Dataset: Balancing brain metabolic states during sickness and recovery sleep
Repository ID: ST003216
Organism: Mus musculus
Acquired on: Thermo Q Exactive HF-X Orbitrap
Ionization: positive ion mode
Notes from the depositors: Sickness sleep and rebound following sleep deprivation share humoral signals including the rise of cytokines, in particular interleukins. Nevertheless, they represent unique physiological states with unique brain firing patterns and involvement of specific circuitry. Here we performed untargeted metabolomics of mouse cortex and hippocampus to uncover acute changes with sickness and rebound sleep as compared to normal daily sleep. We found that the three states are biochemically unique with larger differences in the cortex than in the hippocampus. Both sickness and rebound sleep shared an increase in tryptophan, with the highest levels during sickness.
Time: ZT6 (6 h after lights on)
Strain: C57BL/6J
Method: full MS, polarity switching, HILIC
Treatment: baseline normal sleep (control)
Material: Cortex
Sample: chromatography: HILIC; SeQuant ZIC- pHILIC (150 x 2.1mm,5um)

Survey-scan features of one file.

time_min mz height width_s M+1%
2.88 190.0972 3.9e5 12 -
2.88 215.1036 3.8e5 4 -
2.88 203.1036 3.7e5 8 -
2.88 179.1290 3.5e5 6 -
2.88 150.0661 3.3e5 16 -
2.88 153.0769 3.1e5 9 -
2.88 142.0610 2.6e5 15 -
2.90 210.0792 5.0e6 6 -
2.90 166.0974 3.0e6 27 -
2.90 106.0861 1.3e6 9 -
2.90 193.1334 7.5e5 30 -
2.92 400.3415 1.3e6 6 24
2.92 192.1240 1.1e6 6 -
2.92 177.1134 1.1e6 6 -
2.92 480.3076 1.1e6 13 27
2.92 544.3390 9.2e5 16 -
2.92 109.0759 9.0e5 11 -
2.92 230.1398 7.6e5 35 -
2.92 138.0661 5.4e5 11 -
2.92 208.1077 5.4e5 21 -
2.92 121.0759 5.1e5 10 -
2.92 280.1749 4.9e5 3 -
2.92 225.1343 3.8e5 17 -
2.92 256.1652 3.6e5 28 -
2.94 361.0440 3.5e6 4 -
2.94 113.0708 3.0e6 12 -
2.94 310.1773 2.8e6 4 -
2.94 378.0707 2.5e6 4 -
2.94 454.2920 2.5e6 6 -
2.94 203.0182 2.4e6 4 -
2.94 372.3102 2.2e6 4 -
2.94 146.1174 2.1e6 6 -
2.94 343.2950 1.6e6 4 -
2.94 494.3234 1.5e6 6 -
2.94 115.0501 1.4e6 8 -
2.94 228.1228 1.1e6 4 -
2.94 245.1381 1.1e6 6 -
2.94 488.1411 9.0e5 7 -
2.94 574.2326 7.1e5 4 -
2.94 520.3393 6.0e5 8 -
2.94 108.0807 5.7e5 21 -
2.94 233.1496 5.4e5 4 -
2.94 310.2218 5.3e5 8 -
2.94 205.1191 4.5e5 11 -
2.94 107.0602 4.4e5 8 -
2.94 538.1616 3.7e5 21 -
2.94 155.0926 3.4e5 25 -
2.96 170.1174 3.7e6 4 -
2.96 80.0494 3.5e6 4 -
2.96 130.0862 3.4e6 12 -
2.96 219.1338 3.0e6 4 -
2.96 188.1281 2.8e6 3 -
2.96 189.1232 2.7e6 3 -
2.96 176.0376 2.2e6 6 -
2.96 119.0603 1.8e6 8 -
2.96 96.0443 1.7e6 4 -
2.96 184.1694 1.3e6 4 -
2.96 229.1544 1.2e6 4 -
2.96 215.1389 1.2e6 4 -
2.96 210.0888 1.2e6 3 -
2.96 110.0600 8.7e5 9 -
2.96 213.1133 6.9e5 7 -
2.96 118.0650 5.8e5 7 -
2.96 365.2067 4.6e5 15 -
2.96 257.1493 4.5e5 9 -
2.96 166.1074 4.5e5 8 -
2.96 456.1148 4.4e5 6 -
2.96 121.1012 4.0e5 10 -
2.96 112.0756 3.2e5 24 -
2.98 127.0501 2.1e6 3 -
2.98 147.0763 2.1e6 4 -
2.98 296.0984 2.0e6 3 -
2.98 276.0897 1.9e6 6 -
2.98 177.0869 1.8e6 4 -
2.98 227.1023 1.8e6 3 -
2.98 262.1105 1.8e6 3 -
2.98 159.0763 1.7e6 7 -
2.98 136.0617 1.4e6 7 -
2.98 474.2261 1.3e6 3 -
2.98 97.0396 1.3e6 7 -
2.98 204.1229 1.2e6 6 -
2.98 142.1224 1.1e6 6 -
2.98 458.1949 9.5e5 4 -
2.98 128.0705 9.3e5 8 -
2.98 180.1018 9.3e5 7 -
2.98 167.0927 9.2e5 10 -
2.98 260.1603 8.6e5 3 -
2.98 246.1870 7.6e5 7 -
2.98 172.0966 7.4e5 7 -
2.98 193.1084 7.3e5 7 -
2.98 203.2055 7.2e5 10 -
2.98 309.1545 7.0e5 6 -
2.98 158.0811 6.3e5 9 -
2.98 160.0968 5.9e5 9 -
2.98 245.1495 5.8e5 10 -
2.98 164.0818 5.6e5 10 -
2.98 186.1124 4.0e5 11 -
2.98 244.2268 3.5e5 11 -
2.98 116.1069 3.1e5 17 -
2.98 187.0969 3.0e5 12 -
